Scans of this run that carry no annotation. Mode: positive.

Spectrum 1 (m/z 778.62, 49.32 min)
167.0339 : 9
175.1331 : 4
199.1692 : 10
227.2004 : 90
233.1744 : 2
241.1800 : 2
252.2686 : 2
255.2316 : 100
259.1895 : 2
270.2790 : 2
283.2627 : 13
285.0084 : 3
287.0062 : 1
299.0611 : 3
300.0622 : 1
307.2635 : 1
355.0691 : 4
356.0696 : 2
357.0656 : 1
359.0279 : 3
360.0297 : 1
406.2684 : 1
424.2815 : 2

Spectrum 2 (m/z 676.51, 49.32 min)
149.0234 : 22
157.1223 : 36
159.1378 : 6
173.1325 : 100
174.1358 : 20
175.1329 : 81
176.1362 : 7
184.0733 : 10
185.1325 : 8
187.1117 : 3
227.2005 : 6
233.1745 : 32
255.2105 : 10
264.2685 : 19
268.2624 : 3
276.2693 : 10
278.2841 : 64
279.2884 : 13
282.2793 : 3
290.2844 : 16
291.2162 : 8
307.2622 : 3
309.2269 : 3
357.2419 : 29
358.2449 : 10
393.2967 : 3
447.2934 : 3
544.5102 : 5

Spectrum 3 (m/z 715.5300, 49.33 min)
149.0234 : 19
157.1223 : 12
175.1329 : 28
184.0735 : 21
195.0030 : 5
195.0838 : 22
227.2005 : 21
233.1749 : 13
299.1095 : 10
300.1159 : 5
301.1259 : 9
331.0815 : 8
439.1396 : 4
448.2064 : 5
462.2206 : 4
463.2278 : 4
464.2375 : 14
465.2401 : 5
504.2686 : 10
505.2723 : 6
518.2848 : 6
520.3004 : 100
521.3037 : 40
522.3055 : 10
524.4753 : 8
658.3143 : 17
659.3177 : 9
660.3137 : 5

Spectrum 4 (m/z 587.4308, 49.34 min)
133.0859 : 13
149.0235 : 25
155.0104 : 11
157.1224 : 50
159.1380 : 8
171.1380 : 8
173.0720 : 9
174.0721 : 11
175.1329 : 100
176.1362 : 11
183.0418 : 7
227.2005 : 44
228.2040 : 32
233.1744 : 38
234.1788 : 4
250.2529 : 4
255.2313 : 33
257.2477 : 14
264.0651 : 12
285.2775 : 7
291.2159 : 8
301.1414 : 4
304.0974 : 10
309.2764 : 10
362.1381 : 14
413.2649 : 20
420.1815 : 4
563.3768 : 8

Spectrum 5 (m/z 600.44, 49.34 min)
133.0860 : 9
149.0233 : 44
157.1223 : 49
158.1258 : 5
159.1378 : 10
167.0337 : 6
171.1380 : 16
173.1171 : 5
175.1328 : 100
176.1365 : 11
227.1999 : 5
233.1744 : 40
251.1849 : 6
255.2317 : 15
257.2475 : 12
271.2626 : 13
285.2786 : 7
291.2165 : 8
299.2929 : 7
309.2261 : 5
309.2784 : 25
367.2689 : 7
389.2512 : 9
413.2658 : 7
447.2924 : 12
471.3013 : 13
505.3323 : 11
563.3779 : 8

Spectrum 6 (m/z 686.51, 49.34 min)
149.0233 : 100
149.0443 : 6
150.0268 : 9
157.1222 : 30
167.0339 : 10
167.0551 : 6
175.1328 : 66
176.1359 : 6
223.0630 : 8
225.0423 : 11
227.2005 : 7
233.1746 : 29
251.1853 : 6
255.2314 : 7
285.0091 : 24
286.0090 : 7
291.2161 : 7
299.0614 : 25
300.0619 : 7
301.0587 : 5
355.0702 : 21
356.0718 : 10
357.0691 : 5
359.0285 : 28
360.0282 : 12
361.0262 : 8
590.5112 : 41
591.5142 : 14

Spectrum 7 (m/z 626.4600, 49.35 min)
149.0233 : 78
157.1222 : 37
167.0341 : 12
175.1329 : 77
223.0634 : 20
225.0426 : 17
227.2004 : 100
233.1747 : 26
264.2678 : 10
270.2788 : 16
271.2831 : 13
282.2780 : 15
285.0092 : 42
299.0613 : 33
355.0696 : 55
356.0696 : 14
359.0281 : 24
375.1918 : 11
431.2574 : 43
432.2610 : 9
449.3050 : 13
461.3051 : 57
462.3086 : 17
487.3209 : 14
499.2388 : 23
527.3885 : 21
571.3789 : 20
606.5648 : 11

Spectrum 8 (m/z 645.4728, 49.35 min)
135.1169 : 2
149.0233 : 22
157.1222 : 23
159.1375 : 5
171.1379 : 2
173.0721 : 2
175.1328 : 52
176.1362 : 5
227.2003 : 18
233.1748 : 20
255.2316 : 5
256.2630 : 3
264.0645 : 5
264.2682 : 100
265.2715 : 17
276.2679 : 24
277.2714 : 2
278.2838 : 94
279.2874 : 5
290.2838 : 40
291.2162 : 2
291.2865 : 7
304.0969 : 2
307.2626 : 6
309.2269 : 2
309.2794 : 7
362.1384 : 7
505.3327 : 2

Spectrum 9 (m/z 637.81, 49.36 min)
133.0859 : 11
149.0233 : 53
157.1223 : 42
159.1379 : 9
167.0341 : 6
171.1016 : 10
173.1326 : 9
175.1328 : 100
176.1361 : 10
227.2001 : 8
231.1590 : 6
233.1745 : 47
234.1786 : 7
247.2421 : 10
251.1842 : 6
264.2682 : 39
265.2731 : 32
266.2811 : 6
282.2787 : 8
284.2942 : 6
291.2158 : 10
309.2281 : 7
367.2686 : 7
389.2513 : 8
447.2924 : 8
505.3338 : 9
563.3771 : 8
621.4175 : 7

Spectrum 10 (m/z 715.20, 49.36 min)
149.0233 : 32
157.1222 : 14
175.1328 : 39
184.0732 : 28
195.0837 : 24
227.2003 : 27
233.1744 : 20
291.2159 : 4
299.1094 : 12
300.1161 : 5
301.1253 : 10
331.0815 : 10
439.1390 : 6
448.2068 : 5
449.2119 : 4
464.2371 : 15
465.2401 : 6
504.2686 : 14
505.2722 : 6
518.2835 : 8
520.3002 : 100
521.3035 : 41
522.3032 : 9
523.4712 : 10
524.4750 : 11
658.3138 : 21
659.3185 : 11
660.3210 : 5

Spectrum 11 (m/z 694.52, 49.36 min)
149.0233 : 45
150.0267 : 4
157.0860 : 10
157.1223 : 12
159.1380 : 3
167.0338 : 6
175.0990 : 2
175.1329 : 31
176.1361 : 3
184.0733 : 100
185.0768 : 7
227.2005 : 7
233.1744 : 15
234.1774 : 2
255.2317 : 4
268.0995 : 2
278.2841 : 2
282.2791 : 3
291.2158 : 3
307.2623 : 2
309.2267 : 2
367.2688 : 2
413.2655 : 2
523.4713 : 9
524.4750 : 3
546.4870 : 2
549.3130 : 4
605.3762 : 4

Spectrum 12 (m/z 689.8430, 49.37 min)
149.0233 : 29
150.0268 : 2
157.1223 : 11
159.1379 : 2
167.0338 : 4
173.1174 : 2
175.1329 : 29
176.1364 : 3
184.0733 : 100
227.2004 : 12
233.1746 : 14
234.1773 : 2
251.1848 : 1
255.2320 : 4
268.2629 : 2
278.2832 : 2
282.2787 : 5
291.2167 : 3
299.0622 : 1
301.1400 : 1
307.2635 : 2
309.2268 : 2
367.2686 : 1
393.2961 : 2
413.2658 : 2
590.5121 : 2
591.5132 : 3
679.4607 : 1

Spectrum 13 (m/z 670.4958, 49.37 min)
149.0234 : 30
157.1223 : 24
159.1378 : 5
175.1329 : 56
176.1365 : 6
225.0427 : 6
227.2004 : 54
233.1745 : 25
264.2677 : 9
265.2717 : 5
278.2836 : 8
279.2880 : 6
283.2625 : 4
285.0095 : 11
291.2154 : 6
299.0618 : 8
307.2626 : 5
355.0699 : 8
359.0277 : 14
360.0288 : 10
361.0258 : 12
485.1905 : 5
541.2520 : 5
588.4948 : 7
589.4996 : 5
590.5118 : 100
591.5151 : 49
592.5175 : 13

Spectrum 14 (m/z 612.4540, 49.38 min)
133.0860 : 12
149.0234 : 37
157.1223 : 43
159.1382 : 9
175.1329 : 100
176.1362 : 8
227.2004 : 87
228.2044 : 12
233.1746 : 42
239.0949 : 15
264.2683 : 42
278.2844 : 12
285.0095 : 33
286.0101 : 13
287.0073 : 11
291.2164 : 10
299.0614 : 30
300.0627 : 10
301.0599 : 8
341.9920 : 8
355.0698 : 30
356.0707 : 16
357.0682 : 10
362.1379 : 8
443.1765 : 17
499.2392 : 44
500.2449 : 19
563.3764 : 7

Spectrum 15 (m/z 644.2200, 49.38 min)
133.0862 : 15
149.0233 : 27
157.1223 : 45
158.1257 : 4
159.1380 : 10
173.1175 : 3
175.1329 : 100
176.1362 : 11
227.1989 : 6
232.1137 : 3
233.1745 : 33
251.1839 : 3
255.2328 : 12
264.0646 : 7
264.2683 : 62
276.2681 : 23
278.2839 : 33
290.2840 : 38
291.2167 : 6
307.2624 : 7
309.2267 : 4
309.2784 : 3
362.1396 : 7
367.2693 : 4
413.2678 : 5
447.2931 : 3
505.3329 : 4
563.3761 : 4

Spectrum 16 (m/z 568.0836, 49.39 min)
118.0948 : 6
133.0859 : 12
149.0233 : 61
157.1224 : 52
159.1387 : 6
167.0338 : 6
175.1329 : 85
211.9762 : 12
224.2374 : 16
227.2005 : 100
228.2036 : 12
233.1746 : 31
238.2524 : 17
239.2564 : 16
257.2469 : 17
264.2683 : 6
265.1804 : 7
278.2838 : 21
306.0912 : 6
309.2788 : 21
407.8157 : 18
408.8149 : 13
422.8039 : 7
425.8280 : 26
426.8264 : 16
481.8168 : 7
519.4960 : 6
548.5204 : 7

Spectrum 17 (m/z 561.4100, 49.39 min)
157.1223 : 27
167.0339 : 9
171.0990 : 14
171.1374 : 3
172.0947 : 4
173.0787 : 17
173.1171 : 3
175.1329 : 73
176.1363 : 7
227.2003 : 29
228.2030 : 4
233.1745 : 28
251.1840 : 4
283.2622 : 9
291.2155 : 8
301.1409 : 19
367.2661 : 6
413.2661 : 100
451.2408 : 8
500.4304 : 22
501.4329 : 8
507.4802 : 15
508.4789 : 3
516.4031 : 7
525.4878 : 14
526.4852 : 6
542.4943 : 6
543.4970 : 3

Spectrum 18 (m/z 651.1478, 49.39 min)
135.1170 : 2
149.0233 : 6
157.1224 : 10
159.1381 : 2
171.1378 : 3
175.1329 : 23
176.1362 : 2
227.2001 : 4
233.1746 : 9
252.2690 : 3
255.2318 : 17
256.2356 : 3
264.2683 : 100
265.2717 : 22
266.2779 : 2
272.2590 : 2
278.2839 : 54
279.2874 : 28
280.2908 : 3
282.2791 : 3
291.2157 : 2
362.2365 : 3
389.1603 : 2
457.2653 : 10
458.2687 : 4
485.1926 : 2
518.4932 : 2
538.5191 : 4

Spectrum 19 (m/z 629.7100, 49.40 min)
133.0861 : 7
149.0233 : 69
157.1224 : 31
159.1378 : 8
167.0339 : 8
175.1329 : 71
227.2004 : 100
228.2041 : 18
233.1748 : 28
264.2681 : 43
265.2714 : 9
278.2839 : 98
279.2867 : 20
285.0091 : 12
291.2164 : 7
299.0603 : 11
355.0692 : 10
356.0697 : 8
357.0672 : 9
413.2650 : 10
431.2575 : 19
432.2600 : 10
461.3036 : 32
462.3087 : 14
499.2412 : 15
500.2420 : 10
527.3878 : 10
571.3765 : 9

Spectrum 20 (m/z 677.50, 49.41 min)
149.0234 : 23
157.1223 : 39
159.1381 : 10
173.1322 : 45
174.1359 : 20
175.1329 : 86
176.1361 : 8
177.1634 : 9
184.0732 : 16
227.2002 : 21
233.1745 : 35
255.2321 : 17
259.2414 : 10
264.2686 : 21
276.2683 : 18
278.2840 : 100
279.2875 : 20
290.2840 : 19
291.2120 : 7
292.2993 : 8
309.2262 : 7
357.2416 : 11
358.2458 : 10
447.2935 : 7
493.2506 : 12
549.3119 : 21
605.3755 : 10
621.4186 : 7

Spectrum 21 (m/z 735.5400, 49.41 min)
157.1223 : 1
174.9921 : 1
175.1329 : 3
184.0731 : 1
199.1692 : 11
227.2003 : 95
228.2036 : 10
233.1745 : 1
255.2315 : 100
256.2347 : 13
283.2628 : 13
284.2659 : 2
313.2732 : 1
325.2726 : 1

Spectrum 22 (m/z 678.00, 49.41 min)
149.0232 : 25
157.1222 : 36
159.1378 : 8
173.1322 : 26
174.1356 : 12
175.1327 : 94
176.1362 : 11
177.1632 : 10
184.0732 : 17
227.2003 : 20
233.1745 : 36
255.2317 : 13
259.2417 : 13
264.2682 : 23
276.2681 : 20
278.2838 : 100
279.2875 : 20
290.2835 : 20
291.2124 : 6
307.2629 : 7
357.2425 : 8
447.2929 : 6
493.2496 : 11
495.2648 : 24
505.3334 : 7
549.3108 : 24
551.3276 : 13
605.3751 : 11

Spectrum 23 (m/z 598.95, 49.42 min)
133.0861 : 11
149.0233 : 42
157.1223 : 43
159.1378 : 8
167.0339 : 6
175.1328 : 100
176.1363 : 9
227.2003 : 9
233.1745 : 40
234.1777 : 6
251.1850 : 6
255.2317 : 15
257.2479 : 8
264.0649 : 5
271.2628 : 17
285.2786 : 5
291.2159 : 7
299.2930 : 6
309.2269 : 7
323.2691 : 6
367.2680 : 5
389.2498 : 6
413.2670 : 6
447.2927 : 7
471.3013 : 8
505.3313 : 7
527.3638 : 6
563.3752 : 8

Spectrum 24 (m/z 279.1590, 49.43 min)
55.9352 : 1
57.0707 : 15
71.0862 : 2
72.9378 : 2
81.0008 : 3
89.9404 : 2
90.9482 : 5
95.0860 : 2
109.0319 : 3
116.9475 : 2
116.9635 : 2
117.9460 : 2
118.9428 : 38
130.9790 : 2
131.9870 : 1
136.9532 : 29
141.0005 : 2
148.9914 : 2
149.0233 : 100
150.0266 : 9
158.9941 : 2
160.9894 : 34
161.9916 : 2
177.0050 : 4
179.0000 : 71
180.0023 : 5
197.0107 : 2
219.0479 : 2

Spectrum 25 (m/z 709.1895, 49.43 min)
149.0234 : 67
150.0267 : 8
157.1223 : 40
159.1379 : 10
167.0340 : 7
173.1173 : 6
175.1329 : 100
176.1362 : 12
184.0733 : 60
185.0769 : 6
227.2004 : 62
228.2039 : 11
233.1745 : 48
234.1781 : 7
251.1846 : 6
255.2315 : 6
278.2836 : 9
282.2787 : 7
291.2165 : 10
299.2575 : 16
301.1411 : 10
307.2628 : 8
309.2270 : 6
313.2735 : 16
413.2659 : 40
535.4720 : 5
537.4877 : 42
538.4909 : 18

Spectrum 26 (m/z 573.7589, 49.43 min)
121.1014 : 5
127.0156 : 7
133.0860 : 11
149.0233 : 22
155.0103 : 24
157.1223 : 45
158.1263 : 5
159.1379 : 9
171.1381 : 10
173.1174 : 5
175.1329 : 100
176.1362 : 8
182.1902 : 11
183.0417 : 23
203.0927 : 5
227.2003 : 45
233.1744 : 36
234.1782 : 6
251.1851 : 6
255.2317 : 6
264.0647 : 6
283.2629 : 18
291.2155 : 8
304.0967 : 5
309.2263 : 5
362.1386 : 7
399.3100 : 7
413.2669 : 13

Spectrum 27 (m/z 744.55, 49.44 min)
157.1223 : 29
167.0340 : 13
167.0556 : 17
175.1329 : 69
184.0733 : 22
199.1692 : 96
200.1725 : 9
223.0633 : 9
225.0425 : 19
227.2004 : 22
233.1745 : 27
239.0945 : 10
285.0091 : 45
286.0094 : 11
299.0613 : 54
300.0621 : 18
301.0592 : 12
307.2627 : 13
309.2784 : 100
310.2817 : 17
355.0696 : 45
356.0701 : 15
357.0683 : 9
359.0280 : 74
360.0284 : 25
361.0259 : 17
413.2660 : 20
742.5511 : 59

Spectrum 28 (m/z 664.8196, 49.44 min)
149.0233 : 3
157.1221 : 5
159.1378 : 1
162.1123 : 1
175.1327 : 10
176.1358 : 1
225.0424 : 1
227.2004 : 5
233.1742 : 4
250.2524 : 1
264.2682 : 38
265.2716 : 7
272.2567 : 2
276.2687 : 2
278.2838 : 100
279.2872 : 22
280.2915 : 1
290.2833 : 3
291.2165 : 1
359.0277 : 5
362.2355 : 1
376.2506 : 3
439.2040 : 1
495.2635 : 4
496.2702 : 2
532.5074 : 4
533.5120 : 2
649.5930 : 1

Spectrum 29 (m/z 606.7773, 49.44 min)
133.0859 : 14
149.0233 : 16
155.0102 : 4
157.1223 : 31
159.1378 : 6
171.1380 : 5
175.1329 : 67
176.1360 : 7
183.0416 : 4
225.0422 : 4
227.2000 : 15
233.1744 : 26
234.1779 : 5
239.0945 : 4
255.2316 : 100
256.2350 : 17
264.0654 : 5
265.9624 : 8
266.9586 : 14
291.2163 : 5
304.0967 : 4
309.2271 : 5
309.2782 : 4
323.0940 : 4
362.1375 : 8
447.2917 : 5
495.2657 : 14
496.2670 : 5

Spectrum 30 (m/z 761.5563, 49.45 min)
157.1223 : 5
175.1330 : 11
184.0733 : 11
199.1692 : 100
200.1725 : 9
225.0428 : 3
227.2004 : 63
228.2038 : 3
233.1745 : 4
255.2315 : 55
283.2628 : 33
285.0092 : 4
299.0614 : 6
307.2633 : 3
309.2784 : 82
310.2817 : 16
326.1771 : 2
328.2842 : 12
329.2878 : 3
342.2999 : 25
351.1944 : 6
352.1934 : 4
353.2010 : 3
355.0699 : 4
359.0275 : 4
393.2971 : 7
573.4301 : 3
591.5471 : 3

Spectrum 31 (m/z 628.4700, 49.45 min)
133.0863 : 8
149.0233 : 79
157.1221 : 31
175.1328 : 58
176.1360 : 8
223.0634 : 13
227.2004 : 98
228.2034 : 15
233.1743 : 20
264.2681 : 41
278.2840 : 100
285.0092 : 19
286.0094 : 8
299.0614 : 17
355.0689 : 22
356.0697 : 10
359.0255 : 13
431.2570 : 32
432.2594 : 12
449.3040 : 12
461.3040 : 47
462.3093 : 23
487.3192 : 11
499.2405 : 29
500.2427 : 10
527.3871 : 13
528.3909 : 9
571.3829 : 14

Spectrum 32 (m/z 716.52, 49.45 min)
149.0233 : 100
150.0267 : 2
157.1223 : 11
167.0338 : 12
175.1329 : 26
176.1361 : 3
184.0733 : 33
195.0030 : 6
195.0836 : 8
227.2004 : 25
228.2033 : 3
233.1742 : 11
299.1094 : 3
301.1245 : 3
307.2630 : 4
331.0809 : 3
447.2935 : 3
464.2395 : 5
504.2700 : 3
505.3351 : 4
520.3000 : 32
521.3029 : 14
522.2980 : 5
621.4153 : 2
658.3123 : 5
659.3145 : 3
679.4586 : 3
714.3762 : 17

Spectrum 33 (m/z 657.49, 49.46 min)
149.0232 : 12
157.1222 : 38
159.1376 : 8
173.1323 : 100
174.1356 : 15
175.1328 : 95
176.1361 : 9
185.1321 : 11
227.2005 : 38
228.2040 : 7
233.1744 : 42
251.1846 : 6
255.2103 : 6
276.2676 : 7
291.2152 : 8
307.2617 : 6
309.2267 : 8
357.2421 : 29
358.2458 : 8
367.2682 : 6
389.2505 : 5
447.2929 : 7
505.3361 : 9
563.3749 : 7
576.4954 : 36
577.4998 : 16
578.5087 : 8
621.4183 : 11

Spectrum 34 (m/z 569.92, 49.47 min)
118.0945 : 7
123.1172 : 4
133.0857 : 18
149.0232 : 69
157.1221 : 49
159.1375 : 8
163.1326 : 11
167.0335 : 11
175.1328 : 100
176.1360 : 11
182.1902 : 11
227.2002 : 93
228.2038 : 21
233.1743 : 35
252.2684 : 4
257.2463 : 24
264.0648 : 9
264.2682 : 9
278.2833 : 24
309.2283 : 7
309.2777 : 24
362.1386 : 9
413.2650 : 8
422.8023 : 13
423.8049 : 5
427.8264 : 4
457.2789 : 6
513.3489 : 8

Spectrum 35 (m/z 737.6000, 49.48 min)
167.0342 : 1
175.1328 : 3
199.1692 : 13
200.1725 : 1
227.2003 : 95
228.2037 : 16
229.2065 : 2
233.1748 : 1
255.2315 : 100
256.2348 : 21
257.2380 : 2
283.2628 : 15
284.2667 : 4
313.2737 : 1

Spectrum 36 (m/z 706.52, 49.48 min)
199.1690 : 9
227.2002 : 100
231.1579 : 5
233.1743 : 81
234.1784 : 12
251.1854 : 10
255.2317 : 12
264.0648 : 9
264.2679 : 14
278.2839 : 28
282.2776 : 11
285.0086 : 8
291.2148 : 16
294.2787 : 13
296.2943 : 10
299.0595 : 5
307.2626 : 15
309.2254 : 14
313.2726 : 10
355.0697 : 8
362.1393 : 9
367.2678 : 11
393.2949 : 9
535.4713 : 47
536.4750 : 11
537.4868 : 12
649.4843 : 5
679.4581 : 11

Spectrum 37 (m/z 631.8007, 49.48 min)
133.0862 : 5
149.0233 : 34
150.0267 : 2
157.1222 : 28
159.1378 : 3
167.0344 : 3
175.1328 : 53
176.1359 : 6
177.0548 : 3
184.0733 : 6
215.1640 : 2
227.2009 : 10
228.2042 : 2
233.1743 : 28
251.1852 : 2
255.2316 : 15
264.2682 : 82
265.2718 : 11
278.2838 : 100
279.2872 : 26
291.2164 : 3
309.2271 : 2
362.2345 : 6
389.1587 : 2
413.2680 : 6
447.2909 : 3
457.2642 : 15
500.2395 : 5

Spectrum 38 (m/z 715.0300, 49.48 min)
149.0233 : 68
150.0266 : 7
157.1223 : 38
159.1378 : 11
167.0335 : 6
175.1328 : 100
176.1360 : 11
184.0734 : 62
191.1432 : 4
195.0833 : 16
227.2002 : 60
233.1743 : 46
234.1777 : 4
291.2163 : 7
299.1079 : 6
301.1245 : 7
307.2622 : 7
309.2266 : 7
367.2679 : 4
464.2382 : 11
518.2854 : 7
520.3002 : 80
521.3036 : 29
523.4728 : 37
524.4750 : 24
525.4769 : 10
658.3133 : 13
679.4623 : 7

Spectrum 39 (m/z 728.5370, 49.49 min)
157.1222 : 33
159.1378 : 9
167.0341 : 14
173.1173 : 6
175.1329 : 99
176.1362 : 10
184.0733 : 39
195.0028 : 13
219.1741 : 7
225.0426 : 6
227.2004 : 9
233.1745 : 44
234.1783 : 6
255.2323 : 7
291.2160 : 10
299.0613 : 8
299.2576 : 11
307.2632 : 12
313.2730 : 14
340.3570 : 80
356.2131 : 8
357.2096 : 10
359.0283 : 7
518.2834 : 5
534.2793 : 8
537.4875 : 100
538.4909 : 60
539.4945 : 16

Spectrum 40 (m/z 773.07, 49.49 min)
167.0337 : 42
173.1174 : 5
175.1329 : 100
176.1359 : 11
184.0732 : 39
225.0426 : 6
227.2000 : 10
233.1744 : 51
234.1786 : 4
266.9597 : 4
291.2159 : 5
299.0602 : 11
301.1404 : 25
302.1451 : 4
307.2626 : 21
309.2260 : 5
329.1749 : 3
342.3001 : 5
354.2998 : 6
363.1850 : 4
367.2706 : 5
383.2029 : 14
413.2659 : 62
414.2698 : 26
415.2719 : 4
563.3785 : 4
603.5425 : 4
679.4500 : 4

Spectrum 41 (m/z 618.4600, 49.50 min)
133.0859 : 9
149.0231 : 17
157.1222 : 42
158.1259 : 4
159.1380 : 8
165.0903 : 2
173.1166 : 3
175.1329 : 100
176.1366 : 7
193.1423 : 2
215.1638 : 3
227.2004 : 25
228.2313 : 2
233.1745 : 38
234.1779 : 4
251.1852 : 4
264.2680 : 53
265.2718 : 12
291.2161 : 10
309.2273 : 4
362.1408 : 3
367.2669 : 4
421.1885 : 2
447.2897 : 2
469.3335 : 2
505.3328 : 5
563.3748 : 8
572.5375 : 2

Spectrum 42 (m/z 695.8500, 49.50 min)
149.0233 : 100
150.0269 : 13
157.0860 : 29
157.1225 : 35
162.1127 : 12
167.0336 : 13
171.1378 : 12
175.1329 : 100
176.1360 : 10
184.0733 : 86
185.0771 : 20
227.2003 : 82
228.2038 : 46
233.1747 : 46
255.2315 : 61
256.2352 : 49
278.2845 : 14
291.2164 : 8
301.1403 : 21
413.2658 : 72
447.2938 : 13
505.3361 : 12
523.4701 : 24
546.4905 : 12
549.3154 : 12
563.3746 : 10
679.4619 : 8
679.5978 : 29

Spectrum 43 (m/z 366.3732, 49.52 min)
55.0551 : 24
57.0707 : 78
59.0499 : 17
67.0550 : 25
69.0706 : 100
71.0863 : 55
81.0705 : 55
83.0861 : 98
85.1017 : 30
93.0705 : 20
95.0861 : 61
97.0651 : 23
97.1017 : 88
100.0763 : 25
107.0859 : 22
109.1015 : 42
111.0807 : 24
111.1172 : 32
114.0917 : 27
121.1015 : 37
123.1170 : 18
125.0961 : 17
128.1071 : 16
135.1169 : 39
149.1325 : 25
163.1478 : 13
284.2958 : 13
366.3725 : 13

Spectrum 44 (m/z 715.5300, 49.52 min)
149.0233 : 83
150.0267 : 8
157.1222 : 41
159.1380 : 10
167.0336 : 9
173.1174 : 4
175.1328 : 100
176.1359 : 12
177.0542 : 3
184.0733 : 75
195.0029 : 7
195.0837 : 11
227.2004 : 71
228.2032 : 8
233.1745 : 44
234.1778 : 7
291.2160 : 11
307.2626 : 10
309.2267 : 7
363.2895 : 6
367.2683 : 4
505.3329 : 3
520.3000 : 39
521.3038 : 17
522.3047 : 5
524.4749 : 15
621.4180 : 7
658.3153 : 7

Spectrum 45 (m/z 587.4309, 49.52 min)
133.0862 : 15
149.0234 : 25
155.0102 : 12
157.1222 : 41
159.1378 : 8
173.0714 : 8
174.0720 : 10
175.1328 : 100
176.1361 : 10
183.0417 : 12
202.0936 : 6
203.0927 : 7
227.2001 : 34
228.2035 : 19
233.1745 : 39
251.1842 : 7
255.2317 : 73
257.2473 : 9
264.0647 : 11
362.1387 : 13
363.1422 : 7
413.2662 : 21
420.1807 : 6
447.2928 : 8
505.3346 : 8
513.3472 : 7
563.3776 : 4
587.4379 : 15

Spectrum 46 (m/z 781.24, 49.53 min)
167.0338 : 13
171.1377 : 7
175.1328 : 18
176.1358 : 1
184.0732 : 3
199.1691 : 86
200.1725 : 12
227.2003 : 80
228.2038 : 16
233.1744 : 9
241.1795 : 3
252.2673 : 3
255.2314 : 88
256.2348 : 17
283.2627 : 100
284.2658 : 22
285.2695 : 4
291.2149 : 1
299.0605 : 1
301.1396 : 6
307.2622 : 4
311.2946 : 10
357.0708 : 2
393.2967 : 38
413.2654 : 27
414.2699 : 3
522.5253 : 6
523.5102 : 7

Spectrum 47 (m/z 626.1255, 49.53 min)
133.0860 : 10
149.0233 : 100
157.1224 : 36
159.1379 : 11
167.0337 : 16
175.1329 : 75
223.0632 : 18
227.2003 : 99
233.1748 : 31
264.2679 : 14
270.2788 : 15
278.2834 : 10
282.2786 : 12
285.0091 : 39
299.0622 : 26
355.0695 : 34
359.0293 : 20
375.1956 : 15
431.2583 : 38
432.2597 : 14
461.3039 : 61
462.3109 : 17
471.3235 : 10
487.3199 : 12
499.2392 : 70
527.3879 : 18
555.3029 : 10
571.3826 : 15

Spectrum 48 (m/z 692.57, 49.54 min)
149.0233 : 15
157.0858 : 3
157.1223 : 4
167.0337 : 2
175.1328 : 10
176.1364 : 1
184.0733 : 76
185.0768 : 4
227.2004 : 95
228.2038 : 15
229.2067 : 1
233.1744 : 4
255.2315 : 100
256.2349 : 19
257.2372 : 1
268.1002 : 1
278.2835 : 2
282.2794 : 2
291.2160 : 1
307.2630 : 1
413.2679 : 2

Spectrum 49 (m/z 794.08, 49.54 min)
167.0340 : 23
175.1329 : 100
176.1361 : 11
184.0733 : 18
199.1693 : 17
225.0423 : 8
227.2004 : 63
233.1745 : 44
255.2316 : 20
283.0181 : 22
291.2149 : 9
299.0618 : 13
299.2570 : 7
307.2629 : 24
309.2774 : 8
311.2562 : 18
313.2735 : 46
314.2768 : 9
413.2654 : 9
534.5234 : 15
535.3173 : 9
536.5399 : 53
549.4888 : 11
608.3308 : 10
625.4269 : 7
732.4213 : 10
762.4280 : 25
763.4309 : 16

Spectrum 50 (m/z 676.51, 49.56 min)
149.0233 : 12
157.1223 : 18
159.1381 : 4
173.1324 : 41
174.1358 : 6
175.1328 : 45
176.1363 : 5
184.0735 : 5
185.1324 : 4
227.2004 : 93
228.2037 : 17
233.1745 : 19
234.1776 : 3
255.2317 : 100
256.2351 : 17
264.2682 : 6
276.2682 : 7
278.2838 : 45
279.2883 : 9
290.2835 : 12
291.2144 : 5
309.2257 : 3
357.2423 : 13
367.2679 : 3
393.2981 : 3
505.3320 : 3
544.5099 : 4
563.3777 : 3

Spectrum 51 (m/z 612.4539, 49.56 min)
133.0862 : 9
149.0233 : 23
157.1223 : 34
175.1329 : 82
227.2004 : 56
233.1744 : 37
239.0945 : 20
264.2683 : 16
271.2624 : 9
285.0091 : 32
286.0090 : 11
287.0074 : 8
291.2156 : 9
299.0614 : 29
299.2940 : 7
300.0613 : 9
301.0585 : 7
309.2268 : 7
355.0699 : 33
356.0698 : 13
357.0681 : 12
387.1136 : 9
443.1766 : 41
444.1793 : 16
447.2919 : 7
499.2393 : 100
500.2426 : 42
501.2467 : 10

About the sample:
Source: Theonella swinhoei
Instrument: Q Exactive
Study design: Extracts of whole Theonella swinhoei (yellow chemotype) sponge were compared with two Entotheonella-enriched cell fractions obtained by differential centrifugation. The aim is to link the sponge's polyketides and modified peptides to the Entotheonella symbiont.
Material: whole sponge
Strain: yellow chemotype
Study: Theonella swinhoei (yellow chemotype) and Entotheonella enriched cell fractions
